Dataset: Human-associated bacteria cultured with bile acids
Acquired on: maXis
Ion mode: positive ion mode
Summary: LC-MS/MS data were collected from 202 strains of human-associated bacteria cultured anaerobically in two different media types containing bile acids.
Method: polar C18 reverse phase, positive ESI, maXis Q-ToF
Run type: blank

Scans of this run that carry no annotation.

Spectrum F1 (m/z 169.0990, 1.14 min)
{84.959, 100}
{85.041, 7}
{86.963, 12}
{88.954, 7}
{98.057, 8}
{102.971, 12}
{109.074, 9}
{120.950, 7}
{121.952, 6}
{123.063, 9}
{138.987, 7}
{139.978, 10}
{142.062, 6}
{158.967, 5}
{160.055, 9}

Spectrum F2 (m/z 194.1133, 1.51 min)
{81.944, 8}
{84.960, 8}
{97.008, 11}
{107.048, 39}
{107.961, 8}
{120.083, 8}
{123.957, 6}
{135.045, 100}
{136.045, 8}
{141.969, 11}
{147.956, 6}
{157.051, 7}
{172.942, 6}
{194.117, 9}

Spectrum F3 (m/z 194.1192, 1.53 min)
{82.932, 9}
{85.945, 6}
{92.903, 7}
{105.067, 6}
{107.051, 38}
{108.053, 9}
{116.933, 8}
{122.101, 13}
{132.906, 8}
{135.043, 100}
{136.009, 13}
{136.052, 29}
{153.073, 12}
{168.927, 16}
{170.913, 8}
{172.974, 8}
{176.043, 7}
{194.117, 31}

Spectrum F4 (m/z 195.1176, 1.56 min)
{76.928, 6}
{98.058, 10}
{106.043, 9}
{107.049, 100}
{108.053, 16}
{135.043, 82}
{136.048, 10}
{137.053, 6}
{138.934, 11}
{138.965, 8}
{141.143, 11}
{147.051, 8}
{151.971, 8}
{154.930, 10}
{156.975, 7}
{180.105, 10}
{186.936, 5}
{195.120, 8}

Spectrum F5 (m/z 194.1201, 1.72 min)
{81.033, 7}
{82.930, 6}
{85.948, 10}
{88.953, 9}
{100.967, 7}
{103.058, 7}
{107.052, 47}
{108.052, 15}
{118.950, 6}
{120.075, 6}
{132.904, 7}
{132.968, 7}
{135.045, 100}
{151.112, 9}
{168.924, 12}
{170.958, 8}
{178.926, 6}
{179.965, 6}

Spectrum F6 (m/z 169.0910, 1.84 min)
{84.960, 100}
{91.939, 4}
{109.052, 7}
{115.055, 4}
{116.930, 6}
{117.071, 10}
{128.981, 6}
{132.004, 12}
{144.035, 7}
{159.035, 8}
{167.121, 8}

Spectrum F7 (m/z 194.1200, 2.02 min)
{77.038, 17}
{84.960, 7}
{105.068, 5}
{107.051, 40}
{108.990, 6}
{119.941, 6}
{120.082, 9}
{135.044, 100}
{136.048, 5}
{138.956, 5}
{142.980, 8}
{170.908, 4}

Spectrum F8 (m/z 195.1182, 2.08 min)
{84.961, 18}
{98.061, 17}
{107.050, 98}
{124.111, 11}
{125.070, 8}
{126.951, 10}
{128.921, 9}
{134.894, 10}
{135.044, 100}
{136.046, 9}
{138.935, 9}
{138.964, 6}
{154.075, 18}
{169.128, 10}
{170.962, 10}
{174.982, 11}
{178.919, 8}
{195.118, 10}

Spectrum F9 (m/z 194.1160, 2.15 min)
{76.926, 5}
{84.959, 20}
{99.002, 7}
{107.049, 41}
{112.087, 6}
{113.986, 5}
{122.986, 5}
{123.967, 7}
{131.927, 5}
{135.045, 100}
{136.048, 6}
{148.060, 7}
{149.011, 6}
{166.961, 6}
{168.989, 5}

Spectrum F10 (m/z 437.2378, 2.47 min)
{90.946, 9}
{110.070, 13}
{129.102, 9}
{138.061, 9}
{140.070, 10}
{209.099, 15}
{217.117, 10}
{231.901, 10}
{255.109, 9}
{293.087, 10}
{330.305, 10}
{342.222, 11}
{356.817, 12}
{360.043, 11}
{398.932, 10}
{414.877, 10}
{430.969, 9}
{437.234, 100}

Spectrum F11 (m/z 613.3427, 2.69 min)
{86.097, 5}
{87.056, 10}
{120.079, 5}
{151.981, 6}
{192.098, 6}
{197.159, 6}
{211.138, 5}
{216.130, 6}
{218.905, 6}
{228.106, 6}
{259.114, 5}
{278.763, 6}
{382.810, 5}
{606.317, 6}
{610.588, 6}
{610.860, 6}
{611.343, 7}
{613.342, 100}

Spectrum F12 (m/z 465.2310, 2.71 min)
{84.083, 9}
{129.101, 10}
{150.067, 8}
{177.072, 10}
{178.936, 10}
{243.029, 11}
{259.139, 10}
{283.146, 9}
{318.119, 9}
{333.149, 9}
{334.089, 8}
{338.751, 10}
{370.902, 15}
{379.840, 9}
{399.059, 10}
{419.230, 8}
{420.516, 9}
{465.234, 100}

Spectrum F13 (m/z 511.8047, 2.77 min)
{137.080, 7}
{188.912, 7}
{197.001, 7}
{266.135, 7}
{295.154, 10}
{304.021, 9}
{304.923, 7}
{318.229, 8}
{320.031, 10}
{322.225, 8}
{338.971, 9}
{356.001, 9}
{379.469, 7}
{402.218, 7}
{405.729, 12}
{423.896, 9}
{509.255, 100}
{510.254, 27}

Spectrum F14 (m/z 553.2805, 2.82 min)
{116.997, 11}
{137.003, 12}
{139.072, 10}
{185.174, 11}
{193.040, 11}
{204.055, 11}
{222.905, 12}
{226.153, 10}
{231.049, 11}
{253.998, 12}
{298.156, 14}
{300.902, 15}
{320.988, 11}
{367.154, 10}
{464.872, 10}
{550.633, 14}
{551.628, 10}
{553.284, 100}

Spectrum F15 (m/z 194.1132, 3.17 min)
{84.962, 10}
{91.057, 5}
{92.952, 6}
{99.987, 6}
{107.049, 49}
{124.108, 6}
{135.044, 100}
{136.107, 6}
{139.006, 5}
{150.024, 5}
{152.964, 4}
{154.946, 8}
{157.037, 5}
{171.044, 6}
{172.949, 6}
{175.965, 5}
{186.935, 5}
{194.113, 7}

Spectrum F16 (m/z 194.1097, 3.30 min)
{98.059, 5}
{105.071, 5}
{107.049, 80}
{115.009, 7}
{132.963, 6}
{135.043, 100}
{135.942, 5}
{136.047, 17}
{140.010, 4}
{140.979, 6}
{158.974, 6}
{182.931, 5}
{187.064, 5}

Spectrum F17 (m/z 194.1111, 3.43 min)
{80.994, 8}
{84.082, 9}
{91.055, 13}
{92.056, 8}
{95.046, 5}
{107.049, 75}
{108.048, 6}
{108.079, 6}
{133.075, 6}
{135.043, 100}
{142.078, 11}
{146.070, 8}
{150.963, 6}
{152.952, 10}
{153.041, 13}
{165.828, 4}
{179.971, 9}
{186.936, 6}

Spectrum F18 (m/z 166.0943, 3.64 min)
{77.042, 11}
{83.057, 7}
{84.032, 8}
{84.909, 6}
{84.959, 100}
{103.028, 7}
{103.055, 19}
{104.055, 5}
{120.079, 17}
{120.981, 7}
{121.080, 8}
{134.043, 8}
{149.059, 7}
{160.992, 8}

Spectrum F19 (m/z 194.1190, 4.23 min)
{81.073, 8}
{107.049, 55}
{114.915, 4}
{131.000, 7}
{131.927, 7}
{135.043, 100}
{136.048, 10}
{136.933, 6}
{139.109, 7}
{146.058, 6}
{154.072, 6}
{160.989, 6}
{171.009, 6}
{194.118, 4}

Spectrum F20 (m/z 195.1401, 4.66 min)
{77.000, 5}
{81.000, 5}
{86.978, 5}
{103.957, 6}
{105.031, 5}
{107.049, 48}
{107.076, 7}
{108.052, 6}
{109.989, 5}
{116.001, 5}
{120.081, 6}
{135.044, 100}
{136.049, 11}
{137.117, 4}
{138.951, 5}
{174.970, 7}
{178.051, 6}

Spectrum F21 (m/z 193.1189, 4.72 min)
{82.877, 5}
{82.932, 11}
{84.959, 8}
{105.071, 7}
{107.047, 33}
{118.910, 8}
{123.964, 6}
{133.957, 8}
{135.043, 100}
{136.933, 10}
{139.031, 8}
{145.932, 8}
{163.017, 7}
{173.097, 8}
{174.973, 5}

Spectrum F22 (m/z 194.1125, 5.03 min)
{96.068, 10}
{102.972, 12}
{105.068, 14}
{107.048, 71}
{109.099, 11}
{122.034, 12}
{122.085, 14}
{128.985, 9}
{130.060, 9}
{135.043, 100}
{136.935, 12}
{145.997, 9}
{158.049, 12}
{165.068, 12}
{173.956, 10}
{174.046, 9}
{175.088, 9}
{177.162, 10}

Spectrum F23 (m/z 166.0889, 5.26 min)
{83.056, 11}
{84.960, 100}
{96.046, 14}
{102.045, 11}
{103.054, 14}
{107.030, 10}
{120.080, 32}
{124.089, 31}
{135.093, 17}
{141.022, 11}
{144.000, 8}
{154.069, 12}

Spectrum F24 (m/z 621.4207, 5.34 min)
{269.936, 4}
{331.957, 8}
{351.956, 7}
{393.969, 12}
{413.981, 7}
{414.959, 5}
{415.971, 10}
{455.989, 10}
{457.974, 5}
{475.994, 18}
{477.990, 31}
{540.006, 100}
{541.008, 11}
{558.018, 20}

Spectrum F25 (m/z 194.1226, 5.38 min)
{83.928, 11}
{84.960, 10}
{107.048, 42}
{108.053, 10}
{124.119, 10}
{135.044, 100}
{136.045, 9}
{155.092, 8}
{194.119, 12}

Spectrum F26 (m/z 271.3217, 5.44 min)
{102.128, 9}
{184.206, 13}
{186.222, 100}
{187.225, 11}
{271.319, 87}

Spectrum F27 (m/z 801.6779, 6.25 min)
{163.857, 8}
{184.073, 100}
{185.072, 9}
{200.954, 10}
{226.957, 9}
{261.106, 10}
{262.914, 8}
{326.896, 8}
{372.857, 8}
{390.915, 9}
{404.853, 8}
{418.890, 9}
{423.021, 8}
{594.964, 8}
{597.023, 11}
{629.988, 8}
{737.996, 9}
{797.647, 9}

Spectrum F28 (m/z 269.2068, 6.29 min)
{81.033, 49}
{93.070, 57}
{95.088, 74}
{103.123, 52}
{104.986, 65}
{125.097, 57}
{147.085, 72}
{151.085, 60}
{158.194, 77}
{186.222, 98}
{198.934, 63}
{210.103, 66}
{213.136, 100}
{217.049, 49}
{222.048, 65}
{222.144, 77}
{245.043, 58}
{263.106, 48}

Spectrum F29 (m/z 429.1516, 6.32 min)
{79.054, 5}
{85.105, 7}
{86.099, 6}
{90.976, 13}
{153.127, 10}
{158.962, 8}
{191.181, 10}
{197.081, 7}
{226.957, 7}
{311.237, 8}
{311.292, 100}
{312.967, 7}
{334.072, 7}
{368.192, 9}
{390.247, 6}
{395.179, 7}
{410.118, 7}
{427.279, 5}

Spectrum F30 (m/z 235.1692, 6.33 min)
{135.122, 16}
{138.091, 7}
{148.083, 10}
{149.136, 9}
{161.108, 9}
{173.095, 8}
{179.107, 100}
{231.081, 12}
{233.187, 5}

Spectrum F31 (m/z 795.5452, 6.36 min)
{90.974, 8}
{97.100, 8}
{128.950, 12}
{176.076, 9}
{184.071, 22}
{226.946, 7}
{265.107, 7}
{344.180, 11}
{375.861, 8}
{423.174, 11}
{456.889, 11}
{524.054, 8}
{537.369, 8}
{542.500, 9}
{738.604, 9}
{766.306, 8}
{793.513, 12}
{795.539, 100}

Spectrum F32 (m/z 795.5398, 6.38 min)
{86.095, 5}
{184.078, 21}
{184.979, 4}
{226.952, 4}
{279.116, 5}
{318.031, 5}
{336.930, 4}
{377.258, 5}
{404.907, 5}
{437.175, 7}
{470.243, 8}
{525.311, 4}
{542.490, 10}
{614.544, 4}
{662.990, 4}
{678.989, 5}
{793.539, 6}
{795.544, 100}

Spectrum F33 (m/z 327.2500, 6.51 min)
{83.064, 11}
{91.051, 5}
{95.090, 14}
{103.009, 9}
{110.034, 7}
{111.117, 4}
{124.025, 7}
{137.095, 7}
{165.163, 7}
{197.064, 8}
{203.093, 7}
{210.088, 13}
{251.216, 16}
{307.215, 4}
{327.251, 100}

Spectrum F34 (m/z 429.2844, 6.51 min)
{90.977, 40}
{99.082, 14}
{107.081, 9}
{121.102, 13}
{158.964, 28}
{187.093, 9}
{204.821, 12}
{232.947, 10}
{275.111, 11}
{311.304, 13}
{324.334, 16}
{325.336, 24}
{331.146, 12}
{343.237, 10}
{371.283, 22}
{427.228, 10}
{427.302, 17}
{429.282, 100}

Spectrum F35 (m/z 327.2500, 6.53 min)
{78.983, 7}
{133.980, 6}
{157.070, 9}
{159.114, 6}
{174.094, 7}
{183.115, 6}
{191.038, 7}
{211.002, 6}
{251.107, 4}
{259.112, 4}
{310.307, 7}
{312.329, 5}
{325.189, 10}
{325.226, 4}
{327.253, 100}

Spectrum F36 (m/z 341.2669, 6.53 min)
{83.048, 6}
{86.060, 5}
{95.084, 5}
{112.116, 6}
{135.115, 5}
{159.113, 6}
{163.034, 4}
{173.062, 5}
{226.181, 3}
{254.289, 7}
{289.142, 4}
{297.179, 4}
{301.136, 5}
{323.115, 7}
{323.148, 4}
{338.240, 3}
{339.257, 6}
{341.265, 100}

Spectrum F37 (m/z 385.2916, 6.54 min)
{149.047, 4}
{197.135, 3}
{207.028, 10}
{214.074, 3}
{217.108, 3}
{225.044, 27}
{227.018, 5}
{264.877, 3}
{265.022, 4}
{281.049, 3}
{285.012, 5}
{297.088, 6}
{299.061, 17}
{315.198, 4}
{317.214, 4}
{327.256, 4}
{383.275, 3}
{385.292, 100}

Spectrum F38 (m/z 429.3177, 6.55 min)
{77.003, 3}
{90.974, 8}
{128.951, 2}
{142.936, 3}
{158.964, 22}
{175.131, 2}
{227.952, 6}
{235.205, 3}
{243.000, 3}
{285.008, 3}
{291.151, 2}
{311.294, 3}
{320.731, 3}
{324.324, 6}
{371.145, 3}
{371.280, 5}
{427.733, 4}
{429.321, 100}

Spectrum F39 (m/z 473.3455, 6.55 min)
{90.976, 3}
{97.102, 6}
{139.038, 4}
{167.989, 3}
{200.957, 6}
{208.903, 4}
{226.954, 3}
{233.151, 3}
{252.876, 3}
{256.238, 4}
{336.234, 3}
{413.265, 7}
{415.324, 3}
{426.285, 4}
{432.264, 3}
{470.384, 5}
{471.326, 10}
{473.343, 100}

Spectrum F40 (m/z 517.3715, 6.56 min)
{89.059, 4}
{124.999, 5}
{128.954, 9}
{149.133, 4}
{161.099, 4}
{213.050, 5}
{243.951, 5}
{247.095, 4}
{278.175, 4}
{301.125, 5}
{352.253, 4}
{370.261, 5}
{379.161, 4}
{389.225, 4}
{391.172, 4}
{491.338, 4}
{515.365, 8}
{517.371, 100}

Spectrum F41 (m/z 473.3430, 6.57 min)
{173.004, 4}
{185.133, 4}
{200.952, 7}
{203.065, 4}
{226.956, 4}
{250.937, 4}
{283.262, 9}
{287.250, 5}
{305.158, 6}
{311.010, 4}
{334.021, 5}
{415.298, 9}
{456.143, 6}
{457.319, 5}
{470.334, 4}
{470.694, 4}
{471.333, 4}
{473.343, 100}

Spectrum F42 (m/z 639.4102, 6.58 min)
{171.022, 3}
{176.105, 5}
{184.886, 4}
{226.953, 3}
{232.082, 3}
{273.183, 3}
{281.016, 4}
{289.153, 4}
{289.226, 4}
{311.284, 6}
{342.275, 4}
{343.125, 4}
{437.216, 4}
{500.758, 4}
{584.854, 4}
{587.269, 6}
{637.105, 4}
{639.410, 100}

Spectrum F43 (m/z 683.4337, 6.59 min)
{97.097, 5}
{149.048, 4}
{211.145, 4}
{226.060, 4}
{244.126, 5}
{307.050, 4}
{352.263, 5}
{355.253, 4}
{361.258, 6}
{370.757, 5}
{371.276, 5}
{371.764, 10}
{379.781, 4}
{642.993, 4}
{659.552, 4}
{680.438, 5}
{681.481, 4}
{683.435, 100}

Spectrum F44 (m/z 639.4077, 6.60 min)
{81.069, 4}
{91.054, 4}
{105.077, 6}
{108.061, 3}
{164.919, 3}
{174.972, 6}
{264.271, 5}
{333.150, 4}
{335.147, 5}
{348.882, 3}
{359.202, 4}
{473.119, 3}
{501.118, 3}
{636.434, 3}
{637.106, 4}
{637.159, 3}
{637.422, 5}
{639.407, 100}

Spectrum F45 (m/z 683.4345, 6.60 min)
{123.052, 5}
{124.972, 5}
{133.103, 6}
{184.881, 4}
{236.153, 4}
{252.878, 6}
{293.304, 6}
{345.209, 5}
{354.300, 5}
{361.323, 6}
{369.249, 4}
{370.262, 11}
{370.753, 5}
{382.766, 5}
{544.171, 6}
{591.587, 4}
{681.348, 8}
{683.431, 100}

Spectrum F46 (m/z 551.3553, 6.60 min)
{85.101, 12}
{140.067, 6}
{143.113, 6}
{191.070, 7}
{199.098, 5}
{221.201, 7}
{227.122, 6}
{237.111, 7}
{248.196, 6}
{251.088, 5}
{280.058, 5}
{339.188, 5}
{346.237, 6}
{366.236, 7}
{379.209, 6}
{385.162, 8}
{484.254, 5}
{551.357, 100}

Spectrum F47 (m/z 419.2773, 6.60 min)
{83.089, 8}
{90.975, 6}
{146.992, 7}
{184.889, 6}
{198.974, 5}
{217.107, 5}
{221.112, 7}
{226.947, 5}
{261.141, 6}
{266.013, 6}
{283.033, 5}
{330.277, 6}
{351.173, 10}
{366.167, 8}
{372.296, 8}
{386.197, 5}
{417.296, 6}
{419.277, 100}

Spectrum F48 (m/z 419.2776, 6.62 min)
{124.967, 12}
{124.996, 7}
{132.992, 8}
{139.111, 8}
{142.056, 7}
{146.980, 15}
{160.081, 7}
{160.991, 14}
{184.072, 9}
{191.036, 6}
{264.268, 10}
{283.162, 8}
{300.063, 6}
{355.176, 9}
{383.222, 7}
{410.756, 9}
{416.396, 7}
{419.280, 100}

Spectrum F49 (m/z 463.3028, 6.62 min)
{107.045, 6}
{150.967, 6}
{173.131, 7}
{175.034, 6}
{184.073, 5}
{211.151, 5}
{246.046, 5}
{249.235, 7}
{275.194, 4}
{288.018, 5}
{295.219, 6}
{339.158, 5}
{377.205, 12}
{396.130, 5}
{424.001, 7}
{460.310, 5}
{461.487, 5}
{463.299, 100}

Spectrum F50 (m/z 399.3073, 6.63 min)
{82.065, 6}
{135.103, 11}
{170.150, 6}
{171.097, 7}
{183.096, 7}
{184.074, 8}
{187.111, 7}
{189.025, 9}
{251.971, 6}
{257.117, 7}
{264.262, 12}
{284.288, 7}
{303.193, 6}
{311.297, 8}
{337.203, 8}
{379.312, 7}
{397.286, 11}
{399.309, 100}

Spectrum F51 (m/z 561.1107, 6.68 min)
{149.085, 11}
{216.944, 7}
{218.101, 8}
{227.996, 6}
{235.132, 6}
{284.038, 7}
{293.171, 6}
{300.066, 7}
{305.253, 8}
{357.150, 8}
{448.274, 6}
{516.187, 6}
{523.335, 6}
{544.105, 6}
{559.330, 6}
{559.371, 17}
{559.521, 6}
{561.107, 100}

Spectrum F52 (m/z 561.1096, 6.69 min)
{95.064, 12}
{111.079, 7}
{227.122, 6}
{251.158, 6}
{268.859, 6}
{287.011, 12}
{293.132, 6}
{310.217, 6}
{375.204, 6}
{422.288, 7}
{449.249, 6}
{534.184, 8}
{558.306, 8}
{559.326, 6}
{559.367, 6}
{559.415, 6}
{559.528, 11}
{561.104, 100}

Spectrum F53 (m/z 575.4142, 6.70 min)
{90.975, 2}
{200.946, 4}
{226.944, 3}
{261.144, 3}
{264.266, 7}
{265.133, 2}
{306.140, 2}
{332.228, 2}
{347.783, 2}
{379.110, 2}
{399.112, 2}
{417.784, 3}
{514.375, 2}
{515.379, 2}
{530.965, 2}
{539.340, 5}
{546.237, 2}
{575.409, 100}

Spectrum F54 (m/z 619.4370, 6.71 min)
{125.992, 13}
{245.943, 11}
{264.268, 7}
{289.944, 13}
{329.962, 8}
{331.950, 10}
{373.960, 8}
{393.972, 14}
{413.976, 11}
{415.971, 9}
{455.988, 17}
{457.986, 13}
{475.991, 32}
{477.988, 49}
{540.008, 100}
{541.012, 18}
{558.022, 30}
{619.436, 83}

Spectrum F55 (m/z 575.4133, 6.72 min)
{95.088, 4}
{123.118, 4}
{137.056, 5}
{166.099, 4}
{169.084, 4}
{195.061, 3}
{252.270, 4}
{291.116, 4}
{299.188, 4}
{303.132, 6}
{409.222, 4}
{417.293, 3}
{429.322, 3}
{435.268, 3}
{529.349, 3}
{532.123, 4}
{570.183, 4}
{575.411, 100}

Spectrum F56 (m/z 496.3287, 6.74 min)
{90.977, 33}
{158.965, 24}
{195.099, 7}
{226.952, 19}
{251.132, 8}
{264.165, 7}
{290.160, 8}
{309.200, 9}
{325.252, 8}
{366.106, 8}
{404.333, 11}
{459.227, 7}
{469.238, 7}
{493.208, 7}
{493.319, 7}
{494.265, 9}
{494.295, 8}
{496.329, 100}

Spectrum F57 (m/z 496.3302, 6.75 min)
{81.067, 12}
{90.976, 36}
{140.990, 8}
{158.963, 42}
{193.084, 12}
{212.244, 11}
{226.953, 32}
{257.226, 9}
{283.124, 9}
{288.844, 10}
{359.199, 9}
{359.253, 9}
{419.282, 11}
{426.092, 11}
{455.240, 12}
{494.290, 9}
{494.563, 15}
{496.325, 100}

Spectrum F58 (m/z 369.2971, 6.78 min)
{93.070, 7}
{97.067, 11}
{115.075, 10}
{141.068, 10}
{164.921, 9}
{180.171, 9}
{182.976, 8}
{183.060, 7}
{185.889, 7}
{197.056, 6}
{210.131, 7}
{225.183, 6}
{285.002, 19}
{319.165, 7}
{322.129, 7}
{325.141, 6}
{367.214, 9}
{369.297, 100}

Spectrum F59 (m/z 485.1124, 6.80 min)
{119.086, 2}
{123.040, 2}
{183.078, 2}
{191.922, 2}
{223.064, 2}
{225.058, 3}
{227.037, 3}
{257.266, 2}
{272.050, 2}
{283.265, 4}
{300.068, 2}
{301.059, 2}
{311.182, 2}
{327.176, 2}
{411.097, 2}
{426.259, 2}
{437.286, 2}
{485.113, 100}

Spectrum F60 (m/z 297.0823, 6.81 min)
{90.977, 82}
{97.099, 20}
{125.021, 20}
{135.116, 20}
{148.090, 16}
{158.966, 24}
{184.888, 64}
{225.043, 44}
{248.986, 25}
{251.163, 16}
{265.020, 40}
{267.005, 57}
{281.051, 57}
{282.051, 59}
{283.029, 100}
{284.022, 19}
{285.009, 17}
{285.030, 20}

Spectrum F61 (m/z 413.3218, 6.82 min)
{79.053, 5}
{107.084, 4}
{160.990, 7}
{177.126, 4}
{184.890, 3}
{185.888, 3}
{208.114, 4}
{219.215, 3}
{243.093, 5}
{251.049, 3}
{264.262, 9}
{312.151, 9}
{315.155, 4}
{329.170, 13}
{355.070, 4}
{356.153, 5}
{407.481, 3}
{413.324, 100}

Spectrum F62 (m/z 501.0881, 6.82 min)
{90.977, 100}
{121.028, 27}
{121.099, 20}
{158.962, 91}
{184.884, 30}
{185.900, 17}
{202.044, 18}
{226.945, 36}
{252.881, 34}
{269.017, 21}
{274.262, 25}
{308.180, 22}
{382.120, 26}
{409.093, 18}
{423.827, 23}
{454.242, 19}
{488.967, 20}
{499.273, 36}

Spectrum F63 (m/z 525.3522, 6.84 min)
{101.059, 8}
{139.035, 9}
{168.996, 8}
{184.888, 19}
{210.017, 10}
{252.879, 16}
{256.261, 8}
{283.261, 98}
{284.265, 9}
{311.291, 10}
{358.147, 8}
{405.230, 7}
{465.392, 9}
{522.314, 12}
{522.595, 15}
{523.417, 7}
{523.614, 7}
{525.351, 100}

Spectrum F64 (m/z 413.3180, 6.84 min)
{110.070, 61}
{178.967, 75}
{204.986, 48}
{274.085, 100}
{291.258, 44}
{301.150, 46}
{310.216, 52}
{311.290, 70}
{323.216, 57}
{326.166, 47}
{343.225, 54}
{351.219, 49}
{359.179, 49}
{367.285, 59}
{371.137, 49}
{376.268, 47}
{394.257, 44}
{411.325, 51}

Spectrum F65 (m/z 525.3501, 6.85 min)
{85.101, 13}
{119.055, 10}
{123.040, 18}
{195.104, 11}
{221.117, 13}
{225.209, 10}
{252.881, 12}
{261.115, 13}
{283.261, 89}
{342.161, 14}
{394.129, 10}
{437.214, 10}
{463.252, 10}
{467.269, 11}
{522.598, 11}
{523.271, 20}
{523.348, 25}
{525.351, 100}

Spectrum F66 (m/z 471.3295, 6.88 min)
{81.068, 6}
{117.998, 6}
{158.964, 5}
{179.105, 7}
{192.912, 5}
{200.953, 14}
{211.094, 5}
{241.240, 6}
{255.168, 8}
{283.263, 8}
{291.885, 5}
{360.858, 5}
{401.234, 5}
{422.286, 5}
{467.364, 5}
{469.304, 9}
{469.396, 7}
{471.334, 100}

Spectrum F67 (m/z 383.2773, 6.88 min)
{139.098, 12}
{181.086, 10}
{183.087, 10}
{184.073, 4}
{184.885, 7}
{227.093, 8}
{313.202, 8}
{328.149, 7}
{344.226, 7}
{353.181, 8}
{361.217, 7}
{376.327, 7}
{381.209, 6}
{381.237, 4}
{383.277, 100}

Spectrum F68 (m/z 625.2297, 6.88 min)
{393.977, 5}
{455.989, 6}
{475.998, 6}
{477.990, 7}
{540.010, 15}
{558.016, 9}
{622.029, 100}
{623.033, 24}
{623.229, 5}

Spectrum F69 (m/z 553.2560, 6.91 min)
{80.950, 5}
{98.103, 4}
{158.968, 7}
{174.058, 5}
{195.102, 4}
{209.074, 5}
{227.082, 4}
{233.037, 4}
{307.071, 4}
{335.281, 6}
{355.070, 5}
{420.198, 5}
{505.235, 4}
{550.628, 34}
{551.340, 8}
{551.421, 4}
{551.640, 18}
{553.255, 100}

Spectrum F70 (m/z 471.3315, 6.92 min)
{90.975, 5}
{181.084, 7}
{184.889, 7}
{200.946, 7}
{240.226, 6}
{259.110, 5}
{300.326, 8}
{310.316, 6}
{337.255, 6}
{404.202, 7}
{411.306, 5}
{429.232, 5}
{429.291, 7}
{454.388, 5}
{469.260, 6}
{469.312, 27}
{469.386, 5}
{471.334, 100}

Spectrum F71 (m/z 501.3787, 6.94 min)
{90.976, 14}
{111.079, 4}
{150.130, 4}
{158.964, 34}
{182.892, 7}
{184.891, 8}
{189.051, 4}
{226.949, 10}
{252.872, 19}
{299.107, 6}
{320.270, 4}
{352.805, 4}
{380.355, 4}
{435.233, 6}
{437.206, 5}
{440.266, 5}
{499.339, 4}
{501.374, 100}

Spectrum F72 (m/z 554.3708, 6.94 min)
{80.948, 6}
{83.062, 26}
{100.082, 14}
{151.072, 7}
{178.916, 8}
{253.143, 7}
{279.193, 8}
{311.295, 10}
{380.268, 8}
{382.219, 7}
{385.142, 7}
{484.391, 8}
{488.359, 7}
{551.463, 11}
{551.498, 9}
{551.623, 18}
{552.622, 10}
{554.367, 100}

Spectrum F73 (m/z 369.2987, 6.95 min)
{83.059, 5}
{104.967, 6}
{107.085, 6}
{109.063, 7}
{118.946, 7}
{140.044, 4}
{147.114, 6}
{162.907, 7}
{165.989, 4}
{171.115, 6}
{184.888, 14}
{195.064, 7}
{201.159, 6}
{251.106, 5}
{254.877, 5}
{289.934, 5}
{353.167, 5}
{369.297, 100}

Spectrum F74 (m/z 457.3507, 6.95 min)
{183.137, 6}
{184.890, 9}
{205.058, 4}
{243.082, 3}
{251.201, 4}
{260.936, 3}
{283.262, 4}
{297.170, 3}
{313.227, 4}
{320.159, 4}
{331.144, 4}
{363.223, 3}
{413.398, 3}
{419.255, 4}
{454.438, 3}
{455.180, 4}
{455.292, 5}
{457.351, 100}
